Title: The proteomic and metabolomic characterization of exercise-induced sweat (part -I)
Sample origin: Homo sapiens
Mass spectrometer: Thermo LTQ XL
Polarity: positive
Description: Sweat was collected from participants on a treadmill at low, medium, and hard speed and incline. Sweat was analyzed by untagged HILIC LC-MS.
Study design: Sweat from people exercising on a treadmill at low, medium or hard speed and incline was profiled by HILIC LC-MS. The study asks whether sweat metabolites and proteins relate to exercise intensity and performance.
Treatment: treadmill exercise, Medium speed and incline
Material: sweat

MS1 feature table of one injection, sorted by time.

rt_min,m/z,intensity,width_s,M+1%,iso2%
2.95,74.060,1.2e5,2,-,-
2.97,90.091,1.2e5,3,-,-
2.99,90.055,9.1e4,1,-,-
3.01,90.091,9.2e4,1,-,-
3.04,61.039,9.0e4,2,-,-
3.06,90.055,1.0e5,1,-,-
3.10,90.055,9.2e4,1,-,-
3.11,74.060,1.3e5,11,-,-
3.14,90.091,1.3e5,5,-,-
3.17,90.091,1.3e5,1,-,-
3.18,73.076,9.9e4,2,-,-
3.20,74.060,1.3e5,9,-,-
3.29,90.055,1.2e5,1,-,-
3.31,124.086,1.4e5,4,-,-
3.33,166.086,1.3e5,5,-,-
3.34,90.055,1.2e5,2,-,-
3.35,92.110,9.7e4,1,-,-
3.36,186.900,1.0e5,1,-,-
3.39,87.091,9.6e4,5,-,-
3.40,124.086,8.0e4,1,-,-
3.44,90.055,1.2e5,4,-,-
3.44,115.087,9.7e4,2,-,-
3.45,166.086,1.0e5,2,-,-
3.47,90.055,1.1e5,4,-,-
3.48,90.091,1.3e5,2,-,-
3.50,72.081,9.8e4,1,-,-
3.51,90.091,1.3e5,3,-,-
3.51,124.087,1.3e5,6,-,-
3.52,115.086,7.4e4,1,-,-
3.54,86.096,1.1e5,4,-,-
3.55,409.150,1.2e5,2,-,-
3.58,166.087,1.1e5,1,-,-
3.58,217.104,1.2e5,1,-,-
3.59,195.121,1.3e5,3,-,-
3.59,427.155,1.1e5,1,-,-
3.61,92.110,9.2e4,1,-,-
3.61,87.092,1.4e5,2,-,-
3.64,176.113,1.4e5,6,-,-
3.65,86.096,9.7e4,1,-,-
3.68,84.911,9.0e4,2,-,-
3.68,139.050,1.1e5,3,-,-
3.69,86.096,1.4e5,1,-,-
3.71,443.133,1.3e5,3,-,-
3.73,90.055,1.2e5,10,-,-
3.75,74.060,1.3e5,4,-,-
3.76,176.113,1.0e5,1,-,-
3.77,86.096,1.3e5,2,-,-
3.81,80.986,8.9e4,1,-,-
3.83,74.060,1.2e5,2,-,-
3.86,374.806,1.3e5,1,-,-
3.89,79.997,1.2e5,1,-,-
3.90,72.081,1.2e5,4,-,-
3.92,374.811,1.2e5,1,-,-
3.93,156.072,1.3e5,4,-,-
3.95,90.091,1.1e5,1,-,-
3.95,74.060,1.0e5,2,-,-
3.99,186.884,1.3e5,2,-,-
3.99,90.055,1.3e5,2,-,-
3.99,115.086,1.1e5,2,-,-
4.01,72.081,1.1e5,2,-,-
4.02,61.039,9.6e4,2,-,-
4.03,115.087,1.3e5,2,-,-
4.07,79.997,1.2e5,1,-,-
4.08,115.086,1.1e5,1,-,-
4.08,72.080,1.3e5,3,-,-
4.13,124.922,1.2e5,2,-,-
4.13,90.055,1.2e5,7,-,-
4.14,90.091,1.3e5,2,-,-
4.15,61.039,1.0e5,1,-,-
4.18,115.086,1.1e5,2,-,-
4.18,86.096,1.1e5,4,-,-
4.21,268.020,1.3e5,7,-,-
4.22,124.087,9.6e4,1,-,-
4.22,174.084,1.4e5,4,-,-
4.22,183.084,1.3e5,1,-,-
4.22,90.055,1.2e5,3,-,-
4.25,186.877,1.2e5,3,-,-
4.27,61.039,8.8e4,1,-,-
4.32,206.885,1.2e5,2,-,-
4.34,186.880,1.3e5,1,-,-
4.38,105.042,1.4e5,4,-,-
4.39,73.076,8.9e4,2,-,-
4.40,233.078,1.4e5,4,-,-
4.40,124.087,1.2e5,3,-,-
4.40,86.096,1.1e5,2,-,-
4.41,195.123,8.6e4,2,-,-
4.41,90.091,1.1e5,5,-,-
4.42,233.077,1.2e5,1,-,-
4.42,90.055,1.1e5,2,-,-
4.46,86.096,9.9e4,1,-,-
4.49,74.060,1.3e5,4,-,-
4.49,195.123,1.2e5,3,-,-
4.51,87.091,9.0e4,3,-,-
4.53,86.096,8.6e4,3,-,-
4.54,72.081,1.3e5,3,-,-
4.55,74.060,1.2e5,4,-,-
4.56,186.884,1.2e5,1,-,-
4.58,86.096,9.7e4,2,-,-
4.58,90.091,9.3e4,6,-,-
4.66,74.060,1.0e5,1,-,-
4.75,186.903,1.4e5,1,-,-
4.78,122.084,1.0e5,2,-,-
4.83,124.100,1.3e5,1,-,-
4.88,124.087,1.2e5,3,-,-
4.91,64.010,1.2e5,1,-,-
4.95,186.868,1.3e5,1,-,-
4.97,124.087,9.3e4,1,-,-
4.98,186.867,1.3e5,1,-,-
5.02,242.927,1.3e5,2,-,-
5.03,90.091,1.2e5,5,-,-
5.11,87.092,1.3e5,4,-,-
5.14,164.029,1.1e5,4,-,-
5.17,86.096,9.7e4,3,-,-
5.19,124.087,1.1e5,3,-,-
5.24,122.084,8.9e4,2,-,-
5.29,164.029,1.0e5,3,-,-
5.30,72.081,9.7e4,2,-,-
5.33,124.100,1.2e5,3,-,-
5.34,226.951,1.2e5,1,-,-
5.37,124.100,9.9e4,4,-,-
5.39,73.076,1.0e5,2,-,-
5.40,86.096,1.3e5,2,-,-
5.40,72.080,9.9e4,2,-,-
5.42,164.030,1.1e5,2,-,-
5.45,158.963,1.3e5,5,-,-
5.45,124.086,1.1e5,2,-,-
5.45,134.019,1.1e5,3,-,-
5.46,125.076,9.4e4,2,-,-
5.47,409.145,1.3e5,2,-,-
5.47,72.081,8.3e4,2,-,-
5.50,226.952,1.3e5,1,-,-
5.53,75.099,9.1e4,1,-,-
5.55,86.096,1.1e5,3,-,-
5.58,75.100,1.1e5,2,-,-
5.60,124.087,1.3e5,8,-,-
5.63,90.976,8.9e4,1,-,-
5.63,124.100,1.1e5,5,-,-
5.66,65.019,1.2e5,4,-,-
5.70,120.065,1.1e5,2,-,-
5.72,124.087,1.3e5,3,-,-
5.76,83.060,1.0e5,1,-,-
5.77,65.019,1.3e5,4,-,-
5.77,60.044,9.2e4,2,-,-
5.78,110.057,1.4e5,2,-,-
5.80,75.100,1.2e5,4,-,-
5.86,124.087,1.2e5,3,-,-
5.87,65.019,1.2e5,1,-,-
5.92,65.019,1.4e5,4,-,-
5.92,72.081,1.3e5,3,-,-
5.96,73.076,1.0e5,1,-,-
6.01,86.096,1.3e5,6,-,-
6.07,72.081,1.3e5,7,-,-
6.09,75.099,1.3e5,4,-,-
6.11,115.086,1.3e5,2,-,-
6.15,86.096,1.3e5,5,-,-
6.22,72.081,1.3e5,2,-,-
6.26,86.096,1.3e5,5,-,-
6.28,73.076,1.3e5,1,-,-
6.29,81.988,1.2e5,2,-,-
6.39,86.096,1.3e5,3,-,-
6.43,173.092,1.1e5,2,-,-
6.47,76.039,1.1e5,2,-,-
6.54,76.039,1.2e5,3,-,-
6.60,76.039,1.1e5,1,-,-
6.62,72.080,1.2e5,3,-,-
6.63,124.087,1.1e5,3,-,-
6.63,115.086,1.2e5,2,-,-
6.64,133.060,1.3e5,1,-,-
6.68,83.060,8.2e4,1,-,-
6.71,86.096,1.3e5,6,-,-
6.71,212.150,1.2e5,1,-,-
6.80,76.039,9.7e4,2,-,-
6.85,124.087,1.3e5,4,-,-
7.13,73.076,1.2e5,2,-,-
7.17,139.118,1.3e5,3,-,-
7.20,73.076,1.1e5,2,-,-
7.39,72.080,1.3e5,2,-,-
7.42,70.065,1.3e5,3,-,-
7.46,139.119,9.9e4,2,-,-
7.47,124.087,1.1e5,2,-,-
7.53,186.897,1.3e5,2,-,-
7.54,212.149,1.3e5,1,-,-
7.60,73.076,1.1e5,1,-,-
7.72,83.060,1.1e5,2,-,-
7.75,73.076,1.2e5,3,-,-
7.76,133.097,1.3e5,1,-,-
7.78,124.086,1.1e5,2,-,-
7.89,139.119,1.2e5,2,-,-
7.99,139.119,1.3e5,3,-,-
8.00,86.096,1.3e5,1,-,-
8.01,83.060,1.3e5,3,-,-
8.23,124.087,1.2e5,2,-,-
8.31,72.080,1.2e5,1,-,-
8.31,110.008,1.1e5,2,-,-
8.42,73.076,1.2e5,2,-,-
8.59,186.908,1.2e5,2,-,-
8.65,73.076,1.3e5,2,-,-
8.71,115.086,1.3e5,2,-,-
8.90,124.086,1.3e5,2,-,-
9.06,139.119,1.3e5,1,-,-
9.38,102.127,1.3e5,1,-,-
9.41,90.091,1.4e5,1,-,-
9.47,124.087,1.3e5,2,-,-
10.05,75.100,1.3e5,2,-,-
10.20,90.091,1.1e5,1,-,-
10.30,83.060,1.2e5,1,-,-
10.42,87.091,1.3e5,1,-,-
10.59,87.091,1.3e5,1,-,-
12.87,87.092,1.3e5,2,-,-
12.90,105.042,1.2e5,1,-,-
12.92,102.127,1.2e5,1,-,-
12.92,83.060,1.2e5,1,-,-
13.03,73.076,1.1e5,2,-,-
13.17,102.127,1.3e5,2,-,-
13.26,90.091,1.3e5,1,-,-
13.31,83.060,1.3e5,1,-,-
13.31,102.128,1.1e5,1,-,-
13.34,76.039,1.3e5,6,-,-
13.36,90.091,1.3e5,1,-,-
13.42,73.076,1.1e5,1,-,-
13.44,90.091,1.3e5,1,-,-
13.45,87.092,1.0e5,2,-,-
13.51,86.096,1.3e5,2,-,-
13.53,83.060,1.2e5,1,-,-
13.60,70.065,1.1e5,2,-,-
13.61,122.084,1.2e5,3,-,-
13.63,90.091,1.2e5,1,-,-
13.66,73.076,1.2e5,1,-,-
13.67,122.084,1.3e5,3,-,-
13.69,79.989,1.3e5,4,-,-
13.69,73.076,1.1e5,1,-,-
13.78,73.076,1.2e5,2,-,-
13.80,87.091,1.3e5,1,-,-
13.84,73.076,1.0e5,1,-,-
14.00,105.042,1.2e5,1,-,-
14.00,90.091,1.3e5,2,-,-
14.04,105.042,1.0e5,1,-,-
14.09,86.096,1.4e5,5,-,-
14.19,105.042,1.4e5,2,-,-
14.20,86.096,1.3e5,3,-,-
14.20,75.100,1.4e5,8,-,-
14.26,86.096,1.2e5,4,-,-
14.29,72.080,1.3e5,2,-,-
14.30,73.076,9.8e4,2,-,-
14.34,75.100,1.3e5,4,-,-
14.37,90.091,1.1e5,2,-,-
14.38,75.099,1.1e5,1,-,-
14.39,86.096,1.2e5,4,-,-
14.40,105.042,9.9e4,3,-,-
14.43,122.084,1.1e5,1,-,-
14.44,76.039,1.1e5,2,-,-
14.51,76.039,1.1e5,2,-,-
14.52,75.100,9.7e4,1,-,-
14.52,186.861,1.2e5,1,-,-
14.53,86.096,1.1e5,3,-,-
14.57,83.060,1.3e5,3,-,-
14.57,75.100,1.2e5,2,-,-
14.57,105.042,1.3e5,2,-,-
14.59,86.096,1.1e5,1,-,-
14.66,75.100,1.1e5,2,-,-
14.67,86.096,9.4e4,1,-,-
14.70,76.039,7.3e4,1,-,-
14.73,73.076,1.1e5,1,-,-
14.80,76.039,1.0e5,1,-,-
14.94,83.060,9.0e4,1,-,-
15.00,83.060,1.3e5,1,-,-
15.02,61.039,7.7e4,1,-,-
15.14,75.100,1.3e5,4,-,-
15.17,83.060,1.3e5,2,-,-
15.19,186.871,1.3e5,1,-,-
15.20,73.076,1.0e5,1,-,-
15.22,72.081,9.9e4,2,-,-
15.26,186.898,1.3e5,1,-,-
15.27,75.100,9.6e4,1,-,-
15.29,83.060,1.3e5,1,-,-
15.29,186.890,1.3e5,1,-,-
15.35,86.096,1.2e5,4,-,-
15.36,72.081,9.8e4,2,-,-
15.43,139.119,1.1e5,1,-,-
15.44,86.096,1.3e5,1,-,-
15.45,83.060,1.3e5,2,-,-
15.47,73.076,1.1e5,3,-,-
15.51,186.858,1.2e5,1,-,-
15.54,83.060,1.2e5,6,-,-
15.57,86.096,1.1e5,1,-,-
15.61,83.060,1.1e5,4,-,-
15.63,86.096,1.2e5,2,-,-
15.64,73.076,9.6e4,1,-,-
15.70,75.099,1.1e5,2,-,-
15.76,83.060,1.1e5,3,-,-
15.80,83.060,8.6e4,1,-,-
15.88,83.060,1.4e5,2,-,-
16.01,86.096,9.2e4,2,-,-
16.04,186.891,1.3e5,1,-,-
16.08,409.152,1.3e5,2,-,-
16.09,73.076,8.1e4,2,-,-
16.14,83.060,1.2e5,4,-,-
16.17,72.080,8.7e4,1,-,-
16.20,86.096,1.2e5,2,-,-
16.24,217.104,1.3e5,1,-,-
16.28,217.104,1.3e5,1,-,-
16.34,124.086,1.4e5,1,-,-
16.36,86.096,1.1e5,1,-,-
16.36,195.122,1.3e5,3,-,-
16.39,73.076,1.1e5,3,-,-
16.41,186.885,1.3e5,2,-,-
16.42,73.076,1.1e5,1,-,-
16.47,83.060,9.7e4,1,-,-
16.49,86.096,1.3e5,1,-,-
16.54,124.086,1.3e5,4,-,-
16.59,217.105,8.9e4,1,-,-
16.61,195.121,1.1e5,3,-,-
16.67,186.871,1.2e5,2,-,-
16.68,195.123,1.3e5,3,-,-
16.70,87.091,9.0e4,2,-,-
16.71,186.856,1.3e5,1,-,-
16.72,74.060,1.3e5,1,-,-
16.77,217.105,1.2e5,2,-,-
16.78,124.087,1.3e5,6,-,-
16.79,73.076,9.9e4,1,-,-
16.81,87.091,1.0e5,1,-,-
16.84,83.060,1.3e5,7,-,-
16.86,74.060,1.2e5,10,-,-
16.88,86.096,1.3e5,5,-,-
16.94,124.087,1.3e5,2,-,-
16.95,74.060,1.1e5,4,-,-
16.97,86.096,1.1e5,2,-,-
17.04,124.087,1.1e5,3,-,-
17.08,124.087,1.0e5,1,-,-
17.08,74.060,1.3e5,17,-,-
17.10,186.878,1.2e5,1,-,-
17.12,195.121,1.2e5,1,-,-
17.14,87.091,9.6e4,3,-,-
17.17,195.123,1.2e5,1,-,-
17.25,195.123,1.4e5,2,-,-
17.27,186.878,1.3e5,1,-,-
17.29,86.096,1.0e5,5,-,-
17.31,87.091,1.1e5,2,-,-
17.34,74.060,1.2e5,4,-,-
17.36,195.122,1.2e5,3,-,-
17.36,409.152,1.1e5,2,-,-
17.37,86.096,1.1e5,3,-,-
17.40,195.123,1.2e5,1,-,-
17.40,72.080,9.9e4,2,-,-
17.41,83.061,1.0e5,2,-,-
17.45,74.060,1.3e5,8,-,-
17.47,195.122,1.3e5,5,-,-
17.49,186.863,1.2e5,1,-,-
17.51,87.092,1.4e5,3,-,-
17.54,124.087,1.1e5,2,-,-
17.58,217.104,1.2e5,1,-,-
17.58,74.060,1.1e5,3,-,-
17.59,86.096,1.1e5,3,-,-
17.59,73.076,9.6e4,1,-,-
17.61,186.878,1.2e5,1,-,-
17.62,195.122,1.0e5,2,-,-
17.64,74.060,1.3e5,11,-,-
17.66,195.122,1.0e5,1,-,-
17.69,217.104,8.6e4,2,-,-
17.71,86.096,1.0e5,4,-,-
17.74,83.060,1.1e5,1,-,-
17.75,195.121,1.1e5,3,-,-
17.75,75.100,8.9e4,1,-,-
17.75,124.086,1.2e5,1,-,-
17.76,73.076,1.0e5,3,-,-
17.77,87.092,9.9e4,1,-,-
17.78,86.096,1.2e5,1,-,-
17.83,86.096,1.0e5,3,-,-
17.84,186.884,1.4e5,2,-,-
17.88,195.122,9.3e4,1,-,-
17.90,87.091,1.1e5,2,-,-
17.90,72.080,7.9e4,1,-,-
17.94,87.092,1.3e5,5,-,-
17.98,73.076,9.5e4,1,-,-
17.99,83.060,1.1e5,2,-,-
18.00,186.878,1.4e5,1,-,-
18.06,87.091,1.1e5,4,-,-
18.09,195.122,1.2e5,3,-,-
18.18,124.087,1.2e5,3,-,-
18.19,86.096,1.1e5,2,-,-
18.24,86.096,9.9e4,2,-,-
18.26,87.092,1.1e5,2,-,-
18.26,186.862,1.3e5,2,-,-
18.31,86.096,1.2e5,1,-,-
18.31,124.087,1.2e5,3,-,-
18.33,73.076,1.0e5,3,-,-
18.37,86.096,1.2e5,2,-,-
18.37,195.122,1.3e5,2,-,-
18.38,124.087,1.3e5,5,-,-
18.40,87.091,1.3e5,2,-,-
18.43,86.096,8.3e4,2,-,-
18.46,124.087,1.3e5,8,-,-
18.47,74.060,1.2e5,11,-,-
18.49,87.091,1.1e5,2,-,-
18.50,86.096,9.4e4,3,-,-
18.51,186.869,1.4e5,3,-,-
18.52,195.123,1.2e5,5,-,-
18.57,86.096,1.0e5,3,-,-
18.59,124.087,1.1e5,1,-,-
18.62,124.087,1.0e5,1,-,-
